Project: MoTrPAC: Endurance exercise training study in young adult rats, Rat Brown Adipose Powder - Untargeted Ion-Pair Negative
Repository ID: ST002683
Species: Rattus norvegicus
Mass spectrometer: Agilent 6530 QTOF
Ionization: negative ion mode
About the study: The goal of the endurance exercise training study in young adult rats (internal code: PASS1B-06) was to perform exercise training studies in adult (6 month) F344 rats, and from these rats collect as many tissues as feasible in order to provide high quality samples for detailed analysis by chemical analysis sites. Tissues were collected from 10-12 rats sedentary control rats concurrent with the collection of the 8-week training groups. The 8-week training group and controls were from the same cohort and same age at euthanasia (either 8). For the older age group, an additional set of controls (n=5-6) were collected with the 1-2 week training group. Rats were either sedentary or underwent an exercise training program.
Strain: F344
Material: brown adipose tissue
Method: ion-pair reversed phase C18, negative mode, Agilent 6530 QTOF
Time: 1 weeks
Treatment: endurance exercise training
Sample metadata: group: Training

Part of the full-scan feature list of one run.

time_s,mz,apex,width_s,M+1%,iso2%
19,59.015,2.1e4,8,-,-
19,310.203,1.4e4,7,22,-
58,116.929,1.2e4,20,-,-
60,143.990,1.1e4,3,-,-
62,749.010,2.2e4,10,-,-
63,500.993,1.6e5,7,13,-
63,680.978,1.5e5,7,-,-
63,665.006,1.4e5,9,-,-
63,860.964,8.6e4,9,-,-
63,926.997,4.8e4,10,-,-
63,682.980,3.8e4,9,20,-
63,764.985,3.3e4,9,18,-
63,585.000,3.0e4,9,18,-
63,667.005,2.3e4,9,22,-
63,846.991,2.1e4,9,-,-
63,845.992,1.6e4,9,-,-
63,405.013,1.6e4,7,-,-
63,1026.974,1.5e4,9,-,-
64,756.967,1.5e4,9,-,-
64,494.974,1.1e4,6,-,-
65,598.975,2.0e5,10,16,24
65,696.956,1.6e5,10,17,34
65,516.970,1.5e5,5,13,23
65,59.016,6.3e4,12,-,-
65,810.911,5.9e4,7,-,-
65,630.926,5.8e4,5,16,40
65,1072.905,3.9e4,7,-,-
65,1138.935,3.5e4,7,37,52
65,1122.959,2.8e4,7,38,-
65,1058.930,2.7e4,7,-,-
65,1074.905,2.4e4,6,-,-
65,1170.887,2.0e4,6,-,-
65,730.905,1.7e4,6,-,-
65,910.892,1.7e4,5,-,-
65,893.921,1.6e4,7,-,-
65,1006.875,1.4e4,5,-,-
66,141.022,3.3e5,7,6,1
66,418.990,1.8e5,5,11,16
66,614.948,1.5e5,10,-,-
66,778.959,1.4e5,10,21,34
66,321.007,1.3e5,7,9,-
66,794.933,1.1e5,7,20,41
66,434.962,1.0e5,7,11,24
66,712.928,9.7e4,7,18,39
66,876.939,9.3e4,7,25,45
66,336.982,8.4e4,7,-,-
66,958.944,7.0e4,7,28,45
66,156.996,6.7e4,7,-,-
66,532.942,6.7e4,7,16,32
66,974.919,6.6e4,7,30,54
66,1056.925,5.2e4,7,-,-
66,1040.949,4.7e4,7,31,44
66,616.947,4.5e4,7,16,13
66,239.001,4.5e4,7,-,-
66,990.894,4.1e4,7,24,52
66,894.913,3.4e4,7,-,-
66,728.903,3.2e4,7,-,-
66,1154.906,3.2e4,7,-,-
66,862.966,3.1e4,7,28,17
66,908.888,3.1e4,7,-,-
66,812.907,2.7e4,7,-,-
66,450.936,2.5e4,7,-,-
66,352.956,2.2e4,7,-,-
66,763.992,2.2e4,5,-,-
66,795.056,2.2e4,5,28,41
66,861.967,2.1e4,7,-,-
66,959.067,1.9e4,5,33,43
66,975.043,1.6e4,5,32,47
66,943.977,1.5e4,6,-,-
66,338.981,1.5e4,10,-,-
66,893.036,1.4e4,6,-,-
66,713.049,1.4e4,7,-,-
66,548.916,1.4e4,7,-,-
66,1057.047,1.3e4,5,-,-
67,877.055,2.6e4,6,28,34
67,811.025,1.1e4,7,-,-
68,583.001,1.5e5,5,-,-
68,599.095,3.2e4,5,20,-
68,681.098,3.0e4,7,28,18
68,697.073,2.9e4,7,21,27
68,779.082,2.9e4,5,30,-
68,337.103,2.7e4,6,-,-
68,517.090,2.6e4,5,18,-
68,861.084,2.5e4,7,29,33
68,763.107,2.5e4,5,22,21
68,615.068,2.0e4,7,-,-
68,665.125,1.8e4,5,-,-
68,1041.072,1.4e4,5,-,-
72,220.119,8.2e4,3,-,-
72,146.082,3.9e4,3,-,-
73,179.056,3.5e4,4,9,-
73,104.036,2.6e4,3,-,-
73,239.077,1.5e4,4,-,-
73,131.046,1.3e4,3,-,-
73,477.222,1.1e4,3,-,-
74,410.128,1.1e5,3,16,10
74,145.062,8.2e4,4,-,-
74,316.117,3.3e4,4,-,-
74,285.113,3.1e4,4,-,-
74,667.230,2.2e4,3,-,-
74,402.165,1.9e4,3,-,-
74,214.049,1.7e4,4,-,-
74,242.080,1.5e4,4,-,-
75,381.111,1.1e5,5,13,-
75,660.157,5.0e4,4,-,-
75,785.172,3.5e4,3,-,-
75,910.187,2.8e4,3,-,-
75,1035.201,2.3e4,3,-,-
75,1160.216,1.9e4,3,-,-
75,535.142,1.1e4,4,18,-
75,662.155,1.1e4,3,-,-
76,499.053,1.9e5,5,15,20
76,874.097,1.4e5,4,27,38
76,749.082,1.4e5,4,22,30
76,624.067,1.1e5,4,19,26
76,999.110,9.5e4,4,28,44
76,1124.126,7.2e4,4,-,-
76,756.153,4.9e4,4,-,-
76,881.166,4.5e4,4,-,-
76,1131.196,4.2e4,4,-,-
76,1006.181,3.9e4,4,-,-
76,1126.123,3.7e4,4,-,-
76,1133.195,1.8e4,4,-,-
76,1008.180,1.5e4,4,-,-
76,839.123,1.4e4,4,29,-
76,964.138,1.3e4,4,-,-
76,589.093,1.2e4,4,-,-
76,758.151,1.1e4,4,-,-
76,1089.151,1.0e4,4,-,-
77,124.009,4.5e5,8,3,5
77,249.023,2.2e5,6,8,11
77,880.151,7.5e4,4,-,-
77,755.137,6.7e4,4,-,-
77,1005.165,4.3e4,4,-,-
77,79.958,3.6e4,7,-,-
77,1012.235,1.9e4,4,-,-
77,374.038,1.7e4,5,16,18
77,111.948,1.1e4,8,-,-
78,505.107,1.1e5,4,-,-
78,630.122,1.0e5,4,-,-
78,636.177,8.6e4,4,-,-
78,886.206,5.9e4,4,44,-
78,892.260,3.9e4,3,-,-
78,761.191,3.3e4,4,-,-
78,637.188,2.9e4,4,-,-
78,762.205,1.8e4,4,-,-
78,364.093,1.4e4,6,14,-
78,1018.288,1.1e4,4,-,-
79,511.162,6.3e4,4,19,-
79,380.093,2.8e4,5,-,-
79,898.314,2.2e4,4,-,-
79,767.246,1.7e4,4,-,-
79,387.165,1.6e4,5,-,-
79,904.370,1.2e4,3,-,-
80,779.356,1.0e5,4,32,12
80,88.042,8.9e4,5,5,-
80,130.064,8.4e4,5,6,-
80,367.108,5.9e4,4,17,-
80,851.401,2.8e4,3,-,-
80,648.287,2.6e4,4,30,-
80,452.140,2.2e4,4,19,12
80,386.148,2.1e4,4,-,-
80,310.127,2.0e4,6,10,-
80,517.218,1.9e4,4,-,-
80,1172.563,1.8e4,4,52,-
80,261.133,1.5e4,4,-,-
80,366.111,1.4e4,3,-,-
80,392.203,1.3e4,4,-,-
80,427.129,1.3e4,4,21,-
81,595.318,2.9e4,4,-,-
81,397.118,1.8e4,4,-,-
81,589.263,1.6e4,4,-,-
81,464.249,1.5e4,4,-,-
82,228.082,2.0e4,4,13,-
82,125.018,1.7e4,4,-,-
82,353.097,1.1e4,4,-,-
84,980.017,5.1e5,4,22,5
84,982.992,7.2e4,3,21,-
84,1037.930,2.9e4,3,31,-
84,1051.945,2.6e4,3,32,-
84,255.111,1.8e4,4,-,-
84,173.093,1.6e4,4,-,-
84,1045.009,1.5e4,4,-,-
84,966.001,1.2e4,3,-,-
85,140.012,4.0e4,5,-,-
85,116.072,3.2e4,7,13,-
85,242.080,1.9e4,5,-,-
85,78.960,1.3e4,6,-,-
85,323.078,1.1e4,5,-,-
103,111.020,1.3e4,8,-,-
108,148.044,1.5e4,9,9,-
108,306.033,1.3e4,10,16,-
109,230.047,1.2e4,10,-,-
109,388.036,1.2e4,9,20,10
110,226.083,1.3e4,12,13,-
113,398.982,1.2e4,23,-,-
114,234.976,1.9e4,33,-,-
114,141.017,1.8e4,33,8,-
120,299.006,1.8e4,21,13,-
121,217.003,3.6e4,28,9,-
